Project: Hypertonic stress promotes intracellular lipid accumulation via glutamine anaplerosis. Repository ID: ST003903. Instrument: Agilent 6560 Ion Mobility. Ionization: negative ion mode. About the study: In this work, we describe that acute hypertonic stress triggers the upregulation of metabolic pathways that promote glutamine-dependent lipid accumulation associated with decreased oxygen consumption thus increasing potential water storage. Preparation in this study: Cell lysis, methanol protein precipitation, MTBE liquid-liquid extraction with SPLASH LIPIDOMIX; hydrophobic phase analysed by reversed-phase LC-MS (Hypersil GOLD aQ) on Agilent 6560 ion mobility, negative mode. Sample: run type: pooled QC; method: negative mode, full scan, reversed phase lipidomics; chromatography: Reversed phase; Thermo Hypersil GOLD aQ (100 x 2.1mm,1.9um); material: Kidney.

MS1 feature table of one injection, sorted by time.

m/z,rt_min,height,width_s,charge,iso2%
180.9741,2.18,9.6e3,36,-,-
192.9906,2.81,8.6e3,75,-,-
242.9885,2.94,9.0e3,10,-,-
301.0026,2.99,8.3e3,20,-,-
230.9872,2.99,7.8e3,62,-,-
279.1962,3.01,8.2e3,40,-,-
333.0117,3.01,8.2e3,20,-,-
478.3016,3.02,1.2e4,26,1,-
323.0114,3.04,1.1e4,22,-,-
244.9960,3.04,7.8e3,16,-,-
262.9996,3.06,8.7e3,13,-,-
296.9967,3.09,7.9e3,11,-,-
245.0014,3.11,7.8e3,11,-,-
289.0069,3.12,1.0e4,68,-,-
301.0061,3.14,1.0e4,25,-,-
269.0004,3.16,9.7e3,54,-,-
387.0154,3.16,9.5e3,13,-,-
257.0026,3.16,8.3e3,65,-,-
254.9873,3.17,9.0e3,21,-,-
431.0140,3.17,8.8e3,12,-,-
299.0006,3.17,8.6e3,25,-,-
336.9987,3.17,7.9e3,7,-,-
353.0107,3.17,7.9e3,19,-,-
453.0182,3.19,9.1e3,15,-,-
333.0081,3.21,8.6e3,32,-,-
522.3280,3.22,1.1e4,19,1,-
280.9980,3.22,9.5e3,36,-,-
236.9968,3.22,8.8e3,66,-,-
391.0041,3.24,1.3e4,52,-,-
247.0005,3.24,8.9e3,61,-,-
409.0061,3.26,9.7e3,22,-,-
401.0083,3.27,1.3e4,53,-,-
204.9905,3.27,1.0e4,66,-,-
345.0065,3.27,8.7e3,61,-,-
349.0084,3.27,8.0e3,28,-,-
355.0127,3.29,1.3e4,59,-,-
469.0231,3.29,1.2e4,17,-,-
242.9902,3.29,1.0e4,47,-,-
313.0023,3.29,8.2e3,35,-,-
357.0025,3.31,1.3e4,46,-,-
339.0055,3.31,1.3e4,55,-,-
387.0124,3.31,9.6e3,36,-,-
321.0070,3.31,9.5e3,62,-,-
229.1440,3.31,7.7e3,27,-,-
282.9992,3.31,7.7e3,12,-,-
319.0012,3.32,1.3e4,60,-,-
351.0067,3.32,1.2e4,71,-,-
529.0237,3.32,1.2e4,49,-,-
399.0094,3.32,1.1e4,52,-,-
264.9918,3.32,1.1e4,33,-,-
274.9974,3.32,8.6e3,43,-,-
294.9999,3.32,8.5e3,20,-,-
283.0014,3.32,8.1e3,31,-,-
359.0017,3.34,1.1e4,54,-,-
511.0250,3.34,8.8e3,21,-,-
301.0036,3.36,1.1e4,18,-,-
363.0071,3.36,1.0e4,55,-,-
276.9947,3.36,9.0e3,94,-,-
497.0198,3.37,1.2e4,47,-,-
327.0013,3.37,1.0e4,53,-,-
417.0117,3.37,1.0e4,41,-,-
427.0139,3.37,1.0e4,11,-,-
331.0025,3.37,9.8e3,40,-,-
367.0077,3.37,9.8e3,57,-,-
303.0015,3.37,8.2e3,21,-,-
272.9963,3.37,7.9e3,10,-,-
413.0109,3.39,1.1e4,49,-,-
601.0276,3.39,1.1e4,40,-,-
305.0059,3.39,9.3e3,38,-,-
517.0190,3.39,9.3e3,45,-,-
423.0092,3.41,1.4e4,50,-,-
483.0150,3.41,1.3e4,45,-,-
465.0167,3.41,1.3e4,47,-,-
441.0091,3.41,1.0e4,33,-,-
379.0065,3.41,9.8e3,34,-,-
337.0037,3.41,9.7e3,21,-,-
477.0174,3.42,1.1e4,48,-,-
583.0271,3.42,1.1e4,39,1,-
395.0079,3.42,1.1e4,47,-,-
381.0073,3.42,1.0e4,32,-,-
389.0078,3.42,1.0e4,51,-,-
613.0271,3.42,1.0e4,39,-,-
439.0103,3.42,1.0e4,47,-,-
521.0189,3.42,9.9e3,43,-,-
523.0180,3.42,9.6e3,47,-,-
609.0305,3.42,9.5e3,24,-,-
329.0046,3.42,8.8e3,52,-,-
273.0086,3.42,8.2e3,28,-,-
419.0111,3.44,1.1e4,33,-,-
661.0326,3.44,1.1e4,40,-,-
597.0253,3.44,1.1e4,44,-,-
501.0196,3.44,1.0e4,47,-,-
445.0137,3.44,1.0e4,48,-,-
286.9988,3.44,1.0e4,48,-,-
499.0168,3.44,1.0e4,35,-,-
407.0078,3.44,9.4e3,45,-,-
317.0026,3.44,9.2e3,50,-,-
353.0055,3.44,9.1e3,36,-,-
347.0043,3.44,8.7e3,27,-,-
243.1598,3.46,1.1e4,18,-,-
451.0143,3.46,1.1e4,50,-,-
385.0099,3.46,1.0e4,54,-,-
577.0253,3.46,9.9e3,45,-,-
325.0000,3.46,9.6e3,54,-,-
375.0025,3.46,9.6e3,48,-,-
557.0239,3.46,9.3e3,35,-,-
687.0365,3.46,8.8e3,42,-,-
307.0020,3.47,1.2e4,58,-,-
431.0103,3.47,1.1e4,32,-,-
463.0154,3.47,1.0e4,50,-,-
627.0288,3.47,9.7e3,40,-,-
671.0360,3.47,9.1e3,39,-,-
296.9988,3.47,8.9e3,37,-,-
737.0415,3.47,8.2e3,47,1,106
393.0098,3.47,8.1e3,38,-,-
437.0164,3.49,1.2e4,52,-,-
369.0029,3.49,1.2e4,54,-,-
519.0215,3.49,1.2e4,43,-,-
675.0354,3.49,1.1e4,38,-,-
435.0117,3.49,1.1e4,47,-,-
565.0257,3.49,1.1e4,43,-,-
595.0263,3.49,1.1e4,40,-,-
559.0238,3.49,1.1e4,41,-,-
639.0329,3.49,1.0e4,38,-,-
631.0280,3.49,1.0e4,35,-,-
555.0202,3.49,1.0e4,38,-,-
447.0171,3.49,1.0e4,54,-,-
495.0172,3.49,9.9e3,48,-,-
563.0239,3.49,9.9e3,47,1,-
541.0231,3.49,9.8e3,43,-,-
725.0389,3.49,9.2e3,41,-,-
284.9996,3.49,9.2e3,61,-,-
457.0146,3.49,9.2e3,33,-,-
789.0460,3.49,8.7e3,40,1,-
393.0055,3.49,8.0e3,7,-,-
579.0267,3.51,1.2e4,42,1,82
473.0117,3.51,1.2e4,44,-,-
469.0167,3.51,1.2e4,28,-,-
537.0199,3.51,1.1e4,40,-,-
569.0241,3.51,1.1e4,40,-,-
533.0208,3.51,1.1e4,40,-,-
619.0272,3.51,1.1e4,34,-,-
453.0134,3.51,1.1e4,43,-,-
629.0291,3.51,1.1e4,42,-,-
543.0249,3.51,1.0e4,45,-,-
651.0317,3.51,1.0e4,36,-,-
527.0212,3.51,1.0e4,47,-,-
645.0298,3.51,1.0e4,40,-,-
485.0154,3.51,9.9e3,46,-,-
377.0061,3.51,9.7e3,43,-,-
371.0080,3.51,9.7e3,54,-,-
349.0049,3.51,9.6e3,37,-,-
553.0217,3.51,9.5e3,38,-,-
681.0320,3.51,9.4e3,40,-,-
301.0011,3.51,9.3e3,23,-,-
507.0196,3.51,9.2e3,41,-,-
695.0352,3.51,9.2e3,39,-,-
571.0250,3.51,9.1e3,41,-,-
663.0325,3.51,8.9e3,39,-,-
757.0420,3.51,8.7e3,39,-,-
669.0338,3.51,8.6e3,42,-,-
365.0116,3.51,8.2e3,38,-,-
685.0368,3.51,8.1e3,43,-,-
421.1874,3.51,7.9e3,73,-,-
551.0250,3.52,1.2e4,40,-,-
547.0230,3.52,1.2e4,40,-,-
505.0159,3.52,1.2e4,43,-,-
511.0200,3.52,1.2e4,24,-,-
561.0269,3.52,1.1e4,45,-,-
693.0365,3.52,1.1e4,36,-,-
531.0203,3.52,1.0e4,41,-,-
449.0141,3.52,1.0e4,49,-,-
492.3179,3.52,1.0e4,15,-,-
683.0351,3.52,9.7e3,34,-,-
567.0223,3.52,9.7e3,37,-,-
361.0072,3.52,9.6e3,50,-,-
655.0344,3.52,9.5e3,44,-,-
539.0225,3.52,9.4e3,42,-,-
491.0161,3.52,9.3e3,46,-,-
264.9954,3.52,9.3e3,23,-,-
679.0342,3.52,9.1e3,40,-,-
729.0383,3.52,8.6e3,41,-,-
409.0057,3.52,8.5e3,23,-,-
461.0192,3.52,8.1e3,34,-,-
421.0115,3.54,1.1e4,49,-,-
471.0138,3.54,1.1e4,39,-,-
611.0293,3.54,1.1e4,42,1,-
513.0192,3.54,1.1e4,41,-,-
545.0219,3.54,1.0e4,44,-,-
509.0203,3.54,1.0e4,46,-,-
479.0202,3.54,1.0e4,49,-,-
481.0166,3.54,9.6e3,49,-,-
641.0325,3.54,9.4e3,45,-,-
535.0202,3.54,9.4e3,41,-,-
723.0385,3.54,9.1e3,30,-,-
747.0420,3.54,8.8e3,37,-,-
721.0399,3.54,8.6e3,37,-,-
745.0391,3.54,7.9e3,40,-,-
781.0443,3.54,7.7e3,42,-,-
665.0342,3.56,1.0e4,36,-,-
